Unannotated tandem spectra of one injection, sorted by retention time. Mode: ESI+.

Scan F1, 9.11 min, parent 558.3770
{97.100, 0.08}  {98.984, 0.16}  {124.084, 1.00}  {174.071, 0.08}  {199.174, 0.09}
{227.202, 0.23}  {241.023, 0.10}  {255.228, 0.25}  {264.200, 0.08}  {449.375, 0.09}
{503.327, 0.11}  {538.511, 0.15}  {556.366, 0.10}  {556.413, 0.11}

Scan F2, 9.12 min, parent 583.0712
{81.029, 0.17}  {117.088, 0.29}  {175.125, 0.25}  {244.164, 0.10}  {248.162, 0.09}
{282.272, 0.27}  {296.255, 0.11}  {309.256, 0.09}  {310.306, 0.12}  {389.242, 0.14}
{580.387, 1.00}  {580.888, 0.94}  {581.390, 0.25}  {581.519, 0.14}

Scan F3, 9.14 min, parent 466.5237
{98.981, 0.69}  {224.202, 0.62}  {227.196, 0.75}  {237.044, 0.56}  {239.234, 0.94}
{255.238, 0.56}  {352.198, 0.78}  {379.321, 1.00}  {421.350, 0.53}  {423.322, 0.56}
{437.232, 0.66}

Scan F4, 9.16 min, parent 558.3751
{83.074, 0.14}  {90.985, 0.18}  {115.074, 0.30}  {124.085, 1.00}  {136.084, 0.15}
{138.093, 0.13}  {153.129, 0.13}  {227.203, 0.21}  {349.254, 0.13}  {367.357, 0.51}
{368.359, 0.18}  {510.407, 0.19}  {556.372, 0.23}  {558.375, 0.35}

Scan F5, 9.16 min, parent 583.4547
{81.028, 0.08}  {117.090, 0.07}  {231.221, 0.07}  {233.173, 0.06}  {305.319, 0.07}
{310.313, 0.09}  {313.184, 0.10}  {329.224, 0.09}  {401.421, 0.07}  {580.285, 0.07}
{580.555, 0.09}  {581.338, 0.09}  {581.429, 0.10}  {583.457, 1.00}

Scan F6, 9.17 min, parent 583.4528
{117.088, 0.04}  {175.130, 0.07}  {227.199, 0.05}  {233.169, 0.04}  {376.131, 0.06}
{401.427, 0.06}  {503.307, 0.04}  {564.532, 0.06}  {580.382, 0.08}  {580.425, 0.05}
{580.548, 0.05}  {581.315, 0.06}  {581.437, 1.00}  {583.451, 0.95}

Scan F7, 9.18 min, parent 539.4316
{87.043, 0.20}  {165.130, 0.11}  {171.013, 0.10}  {203.131, 0.17}  {282.280, 0.79}
{283.282, 0.31}  {299.315, 0.20}  {310.312, 0.19}  {311.300, 0.11}  {346.301, 0.13}
{522.494, 0.11}  {524.497, 0.17}  {537.539, 0.75}  {539.428, 1.00}

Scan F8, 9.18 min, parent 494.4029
{98.982, 1.00}  {116.994, 0.06}  {130.056, 0.02}  {149.130, 0.03}  {189.988, 0.02}
{267.170, 0.17}  {268.171, 0.03}  {435.356, 0.15}  {436.369, 0.04}  {457.335, 0.04}
{465.386, 0.04}  {474.373, 0.03}  {490.990, 0.02}  {492.292, 0.03}

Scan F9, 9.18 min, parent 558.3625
{83.072, 0.07}  {87.040, 0.17}  {124.083, 0.58}  {135.117, 0.09}  {165.162, 0.10}
{166.178, 0.09}  {227.201, 1.00}  {252.268, 0.08}  {255.232, 0.11}  {367.353, 0.16}
{499.717, 0.07}  {515.321, 0.08}  {556.372, 0.08}  {558.363, 0.19}

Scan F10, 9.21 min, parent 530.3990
{95.084, 0.04}  {136.089, 0.03}  {164.082, 0.11}  {165.090, 0.58}  {166.094, 0.06}
{265.108, 0.04}  {430.381, 1.00}  {431.341, 0.04}  {431.384, 0.20}  {432.385, 0.08}
{510.482, 0.04}  {510.511, 0.04}  {511.490, 0.04}  {528.504, 0.06}

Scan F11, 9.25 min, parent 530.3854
{101.067, 0.04}  {136.086, 0.08}  {164.079, 0.17}  {165.088, 0.30}  {205.123, 0.04}
{227.210, 0.06}  {257.230, 0.06}  {316.302, 0.05}  {430.383, 1.00}  {431.391, 0.17}
{432.389, 0.07}  {510.493, 0.07}  {527.395, 0.11}  {528.497, 0.05}

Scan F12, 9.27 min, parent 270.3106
{236.123, 0.11}  {260.858, 0.05}  {270.312, 1.00}

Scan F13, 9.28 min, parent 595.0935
{81.030, 0.14}  {117.089, 1.00}  {157.120, 0.16}  {175.135, 0.47}  {186.121, 0.46}
{204.157, 0.24}  {215.145, 0.13}  {227.197, 0.15}  {233.167, 0.21}  {244.164, 0.16}
{282.287, 0.14}  {293.205, 0.14}  {310.308, 0.19}  {576.579, 0.19}

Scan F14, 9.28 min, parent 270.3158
{173.119, 0.51}  {228.085, 0.57}  {239.109, 1.00}  {252.224, 0.57}

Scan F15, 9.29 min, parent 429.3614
{137.131, 0.17}  {151.072, 0.19}  {163.113, 0.21}  {165.051, 0.36}  {165.089, 0.64}
{166.092, 0.29}  {173.063, 0.19}  {221.112, 0.33}  {234.170, 0.22}  {277.179, 0.25}
{359.292, 0.24}  {401.348, 0.20}  {427.219, 0.21}  {427.293, 1.00}

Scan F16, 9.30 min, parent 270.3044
{93.069, 1.00}  {135.116, 0.70}  {141.040, 0.82}  {160.086, 0.91}  {191.032, 0.70}
{195.066, 0.85}  {230.135, 0.73}  {233.220, 0.88}

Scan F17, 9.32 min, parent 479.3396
{98.982, 1.00}  {113.058, 0.03}  {116.995, 0.04}  {119.081, 0.04}  {121.101, 0.04}
{124.938, 0.03}  {227.195, 0.03}  {251.040, 0.04}  {267.167, 0.07}  {435.324, 0.06}
{435.360, 0.10}  {436.063, 0.04}  {436.353, 0.03}  {466.338, 0.03}

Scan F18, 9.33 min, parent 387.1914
{183.117, 0.37}  {242.055, 0.39}  {278.218, 0.37}  {284.152, 0.61}  {304.253, 0.51}
{339.342, 0.91}  {341.200, 0.72}  {371.228, 0.37}  {385.238, 1.00}  {385.349, 0.81}

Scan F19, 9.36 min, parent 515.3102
{98.981, 0.55}  {143.122, 0.76}  {189.168, 0.61}  {236.056, 0.43}  {270.266, 0.82}
{311.296, 0.55}  {347.145, 0.71}  {411.269, 0.47}  {414.319, 0.57}  {466.407, 0.53}
{494.498, 0.76}  {512.506, 0.88}  {513.386, 0.49}  {513.523, 1.00}

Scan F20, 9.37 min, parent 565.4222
{281.290, 0.13}  {282.279, 0.88}  {283.281, 0.20}  {299.298, 0.18}  {300.318, 0.16}
{309.323, 0.16}  {310.309, 1.00}  {311.316, 0.41}  {327.341, 0.24}  {403.261, 0.09}
{505.425, 0.12}  {562.325, 0.14}  {562.512, 0.14}  {563.335, 0.42}

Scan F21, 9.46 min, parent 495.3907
{98.982, 1.00}  {116.990, 0.08}  {201.856, 0.03}  {267.172, 0.25}  {268.169, 0.07}
{270.314, 0.04}  {308.203, 0.04}  {405.411, 0.03}  {430.424, 0.04}  {435.361, 0.24}
{436.369, 0.04}  {449.266, 0.04}  {457.370, 0.05}  {491.469, 0.04}

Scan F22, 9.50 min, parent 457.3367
{173.012, 0.04}  {205.124, 0.05}  {215.189, 0.07}  {270.247, 0.04}  {289.150, 0.07}
{399.276, 0.04}  {415.220, 0.03}  {455.333, 0.16}  {455.465, 0.05}  {457.340, 1.00}

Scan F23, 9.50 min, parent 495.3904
{98.982, 1.00}  {116.993, 0.06}  {267.169, 0.20}  {272.817, 0.02}  {285.184, 0.03}
{398.339, 0.02}  {435.360, 0.15}  {436.365, 0.03}  {437.379, 0.03}  {457.338, 0.06}
{469.909, 0.03}  {493.274, 0.03}  {493.563, 0.06}  {493.879, 0.03}

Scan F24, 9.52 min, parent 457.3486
{107.082, 0.41}  {165.086, 0.49}  {171.013, 0.56}  {223.123, 0.63}  {229.019, 0.56}
{289.151, 0.85}  {297.318, 0.44}  {405.303, 0.39}  {439.442, 0.63}  {454.420, 0.78}
{455.211, 0.59}  {455.338, 0.78}  {455.380, 1.00}

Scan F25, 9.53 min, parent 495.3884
{87.040, 0.04}  {98.983, 1.00}  {116.995, 0.04}  {267.167, 0.13}  {268.178, 0.12}
{283.264, 0.04}  {292.984, 0.04}  {295.258, 0.04}  {314.075, 0.04}  {435.361, 0.26}
{436.360, 0.06}  {437.406, 0.04}  {442.300, 0.05}  {457.307, 0.04}

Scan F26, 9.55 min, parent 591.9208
{89.055, 0.37}  {101.057, 0.37}  {155.126, 0.33}  {177.106, 0.30}  {227.196, 0.33}
{255.231, 0.30}  {310.309, 1.00}  {366.275, 0.31}  {485.302, 0.36}  {486.294, 0.39}
{588.416, 0.34}  {588.536, 0.52}  {589.366, 0.54}  {591.915, 0.41}

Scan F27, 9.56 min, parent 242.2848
{85.097, 0.03}  {242.282, 1.00}

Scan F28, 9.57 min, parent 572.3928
{137.113, 0.10}  {241.217, 0.11}  {283.259, 0.14}  {284.297, 0.29}  {433.347, 0.11}
{551.890, 0.16}  {552.530, 0.12}  {569.309, 0.33}  {569.465, 0.13}  {570.329, 0.16}
{570.412, 0.14}  {570.471, 0.13}  {570.537, 0.63}  {572.392, 1.00}

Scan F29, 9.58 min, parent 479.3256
{92.056, 0.04}  {98.981, 1.00}  {110.048, 0.04}  {225.065, 0.04}  {226.216, 0.04}
{227.203, 0.11}  {243.244, 0.05}  {267.166, 0.15}  {268.179, 0.08}  {435.365, 0.12}
{436.364, 0.10}  {465.347, 0.04}  {465.392, 0.04}  {479.327, 0.23}

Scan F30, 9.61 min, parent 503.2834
{89.126, 0.03}  {108.090, 0.03}  {168.075, 0.06}  {185.151, 0.03}  {247.203, 0.04}
{269.210, 0.05}  {311.296, 0.04}  {363.304, 0.04}  {399.235, 0.04}  {427.224, 0.04}
{457.247, 0.04}  {458.283, 0.14}  {501.384, 0.05}  {503.280, 1.00}

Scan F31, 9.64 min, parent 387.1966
{219.818, 0.09}  {237.161, 0.04}  {275.199, 0.05}  {283.111, 0.04}  {341.194, 0.13}
{342.186, 0.07}  {371.234, 0.05}  {385.224, 0.04}  {385.249, 0.03}  {385.287, 0.04}
{385.348, 0.04}  {387.199, 1.00}

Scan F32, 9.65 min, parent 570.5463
{266.283, 0.12}  {284.296, 0.10}  {285.295, 0.08}  {298.309, 0.08}  {300.302, 0.07}
{485.351, 0.07}  {510.490, 0.09}  {534.520, 0.11}  {535.515, 0.07}  {552.540, 0.48}
{553.536, 0.15}  {568.406, 0.07}  {568.570, 0.11}  {570.550, 1.00}

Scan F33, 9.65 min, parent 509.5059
{171.061, 0.08}  {225.236, 0.09}  {246.238, 0.08}  {253.295, 0.09}  {254.248, 0.51}
{255.251, 0.30}  {256.260, 0.13}  {271.273, 0.13}  {272.292, 0.09}  {282.278, 0.48}
{283.283, 0.17}  {507.286, 0.11}  {507.337, 0.22}  {509.507, 1.00}

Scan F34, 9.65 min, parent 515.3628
{98.982, 0.41}  {119.046, 0.34}  {125.129, 0.38}  {157.083, 0.43}  {171.131, 0.37}
{179.105, 0.45}  {209.091, 0.38}  {251.176, 0.30}  {255.226, 0.30}  {283.262, 0.37}
{470.263, 0.35}  {512.374, 0.53}  {512.488, 0.42}  {513.529, 1.00}

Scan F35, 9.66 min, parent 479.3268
{85.098, 0.06}  {87.039, 0.06}  {98.981, 1.00}  {117.003, 0.06}  {242.288, 0.05}
{242.924, 0.06}  {267.135, 0.05}  {267.167, 0.11}  {286.209, 0.07}  {311.136, 0.09}
{435.355, 0.20}  {436.372, 0.11}  {477.320, 0.06}  {479.328, 0.44}

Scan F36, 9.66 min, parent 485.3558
{104.988, 0.07}  {119.005, 0.16}  {133.022, 0.13}  {133.084, 0.09}  {189.026, 0.07}
{197.080, 0.08}  {198.107, 0.07}  {218.120, 0.09}  {313.277, 0.13}  {381.336, 0.07}
{397.305, 0.07}  {425.337, 0.10}  {458.950, 0.07}  {485.357, 1.00}

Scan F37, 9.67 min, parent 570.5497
{123.112, 0.07}  {264.129, 0.08}  {266.282, 0.17}  {268.262, 0.10}  {282.273, 0.15}
{284.291, 0.13}  {298.311, 0.08}  {300.286, 0.07}  {499.174, 0.08}  {534.532, 0.11}
{552.533, 0.42}  {567.363, 0.11}  {568.572, 0.24}  {570.553, 1.00}

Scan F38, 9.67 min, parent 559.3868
{87.040, 0.06}  {89.056, 0.09}  {124.086, 0.72}  {175.130, 0.07}  {183.062, 0.06}
{262.252, 0.08}  {267.265, 0.07}  {312.304, 0.08}  {491.247, 0.08}  {517.129, 0.06}
{556.380, 0.24}  {557.368, 0.07}  {557.435, 0.09}  {559.380, 1.00}

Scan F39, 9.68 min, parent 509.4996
{244.243, 0.16}  {253.260, 0.28}  {254.243, 0.43}  {255.262, 0.35}  {271.269, 0.19}
{281.295, 0.26}  {282.278, 0.40}  {283.282, 0.19}  {299.305, 0.15}  {465.409, 0.15}
{466.375, 0.16}  {507.290, 0.14}  {507.325, 0.15}  {509.502, 1.00}

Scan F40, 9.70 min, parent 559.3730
{88.047, 0.15}  {101.067, 0.14}  {101.094, 0.12}  {124.087, 1.00}  {140.043, 0.12}
{184.886, 0.10}  {221.181, 0.11}  {291.267, 0.11}  {393.287, 0.12}  {396.388, 0.11}
{515.317, 0.24}  {516.324, 0.19}  {556.368, 0.27}  {557.366, 0.16}

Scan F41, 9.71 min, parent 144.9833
{103.951, 0.06}  {121.965, 1.00}  {131.962, 0.31}  {144.980, 0.47}

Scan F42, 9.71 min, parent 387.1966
{82.948, 0.07}  {129.099, 0.05}  {172.111, 0.05}  {339.339, 0.05}  {341.195, 0.12}
{342.205, 0.05}  {385.251, 0.21}  {385.346, 0.07}  {387.199, 1.00}

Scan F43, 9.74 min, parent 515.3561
{251.041, 0.06}  {275.112, 0.05}  {284.174, 0.04}  {310.987, 0.05}  {319.221, 0.05}
{480.428, 0.04}  {500.708, 0.04}  {512.496, 0.04}  {513.385, 0.06}  {515.358, 1.00}

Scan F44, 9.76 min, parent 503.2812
{85.099, 0.06}  {87.040, 0.05}  {89.052, 0.04}  {95.082, 0.05}  {245.153, 0.08}
{307.165, 0.04}  {352.317, 0.05}  {432.992, 0.04}  {455.017, 0.05}  {457.281, 0.05}
{500.364, 0.11}  {501.300, 0.06}  {501.355, 0.11}  {503.285, 1.00}

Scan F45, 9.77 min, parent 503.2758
{89.058, 0.08}  {145.044, 0.05}  {163.146, 0.07}  {185.132, 0.04}  {297.222, 0.08}
{399.241, 0.05}  {449.248, 0.06}  {451.544, 0.04}  {457.274, 0.11}  {475.393, 0.04}
{500.376, 0.08}  {501.323, 0.08}  {501.370, 0.15}  {503.280, 1.00}

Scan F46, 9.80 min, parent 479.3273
{98.982, 0.56}  {216.001, 0.06}  {227.184, 0.04}  {267.164, 0.15}  {311.146, 0.04}
{356.292, 0.03}  {391.199, 0.05}  {433.294, 0.04}  {435.365, 0.10}  {436.370, 0.05}
{473.372, 0.03}  {476.393, 0.04}  {477.687, 0.06}  {479.321, 1.00}

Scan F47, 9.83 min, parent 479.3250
{87.041, 0.04}  {98.984, 0.34}  {99.116, 0.04}  {116.993, 0.12}  {256.239, 0.05}
{267.145, 0.05}  {267.169, 0.06}  {307.109, 0.04}  {311.133, 0.18}  {397.986, 0.04}
{414.154, 0.04}  {460.279, 0.05}  {477.179, 0.04}  {479.325, 1.00}

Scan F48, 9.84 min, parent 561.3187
{87.042, 0.04}  {111.113, 0.06}  {124.086, 0.15}  {269.170, 0.04}  {309.331, 0.05}
{395.239, 0.04}  {415.824, 0.04}  {515.307, 0.11}  {558.302, 0.06}  {558.375, 0.04}
{558.502, 0.04}  {559.305, 0.07}  {559.382, 1.00}  {559.518, 0.18}

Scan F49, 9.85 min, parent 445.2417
{81.066, 0.08}  {165.091, 0.11}  {308.223, 0.08}  {342.189, 0.06}  {353.227, 0.06}
{399.230, 0.11}  {400.209, 0.09}  {400.235, 0.11}  {411.269, 0.10}  {418.177, 0.09}
{443.241, 0.09}  {443.292, 0.21}  {443.331, 0.20}  {445.243, 1.00}

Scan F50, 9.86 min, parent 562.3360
{126.084, 0.07}  {127.059, 0.06}  {165.084, 0.07}  {225.764, 0.07}  {268.927, 0.06}
{309.321, 0.08}  {310.320, 0.07}  {311.315, 0.08}  {469.326, 0.06}  {513.374, 0.09}
{559.383, 1.00}  {560.384, 0.34}  {560.511, 0.25}  {562.328, 0.40}

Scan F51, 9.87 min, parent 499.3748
{82.061, 0.04}  {87.039, 0.11}  {98.978, 0.05}  {132.996, 0.06}  {145.083, 0.04}
{199.153, 0.04}  {231.155, 0.06}  {261.178, 0.05}  {457.282, 0.06}  {457.346, 0.17}
{496.581, 0.08}  {497.264, 0.07}  {497.329, 0.05}  {499.377, 1.00}

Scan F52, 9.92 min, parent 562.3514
{87.042, 0.10}  {123.113, 0.07}  {165.089, 0.07}  {264.268, 0.38}  {309.322, 0.10}
{515.323, 0.17}  {528.530, 0.07}  {546.527, 0.12}  {547.495, 0.07}  {559.321, 0.09}
{559.383, 1.00}  {559.493, 0.10}  {560.388, 0.39}  {560.514, 0.17}

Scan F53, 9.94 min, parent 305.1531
{147.077, 0.74}  {213.038, 0.50}  {229.140, 0.71}  {303.132, 1.00}

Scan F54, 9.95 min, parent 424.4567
{133.091, 0.12}  {195.119, 0.06}  {338.103, 0.05}  {377.323, 0.04}  {380.302, 0.04}
{422.447, 0.05}  {424.451, 1.00}

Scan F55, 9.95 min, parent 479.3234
{98.984, 0.33}  {116.994, 0.06}  {267.176, 0.06}  {311.135, 0.11}  {314.128, 0.07}
{477.309, 0.04}  {479.324, 1.00}

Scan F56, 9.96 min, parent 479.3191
{98.983, 1.00}  {124.937, 0.18}  {259.133, 0.28}  {267.162, 0.22}  {285.174, 0.36}
{311.134, 0.47}  {350.291, 0.27}  {387.228, 0.22}  {425.222, 0.28}  {435.293, 0.23}
{435.364, 0.36}  {436.373, 0.31}  {437.357, 0.21}  {477.268, 0.53}

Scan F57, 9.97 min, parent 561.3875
{87.040, 0.05}  {125.062, 0.04}  {126.087, 0.07}  {195.036, 0.07}  {227.133, 0.07}
{264.266, 0.13}  {282.278, 0.06}  {515.312, 0.08}  {516.322, 0.05}  {533.313, 0.05}
{558.376, 0.06}  {559.383, 1.00}  {559.516, 0.30}  {561.387, 0.40}

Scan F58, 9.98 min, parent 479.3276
{85.088, 0.04}  {98.982, 0.30}  {117.088, 0.05}  {124.934, 0.05}  {267.165, 0.20}
{309.113, 0.04}  {348.222, 0.06}  {420.110, 0.07}  {420.223, 0.06}  {435.343, 0.04}
{460.285, 0.04}  {476.266, 0.05}  {479.327, 1.00}

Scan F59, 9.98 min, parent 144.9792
{121.965, 1.00}  {123.967, 0.09}  {131.959, 0.25}  {144.977, 0.15}

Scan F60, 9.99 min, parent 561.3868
{124.081, 0.09}  {125.080, 0.05}  {195.040, 0.26}  {247.230, 0.06}  {264.269, 0.07}
{310.313, 0.06}  {458.283, 0.05}  {515.317, 0.15}  {546.523, 0.15}  {558.373, 0.05}
{559.273, 0.10}  {559.378, 1.00}  {559.519, 0.34}  {561.391, 0.42}

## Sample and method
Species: Homo sapiens
MS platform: maXis
Study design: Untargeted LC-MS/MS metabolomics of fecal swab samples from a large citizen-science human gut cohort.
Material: feces
Extract: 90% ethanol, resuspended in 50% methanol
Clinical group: unhealthy (not otherwise specified)
Study: AmericanGut3K dataset
Tags: Fecal
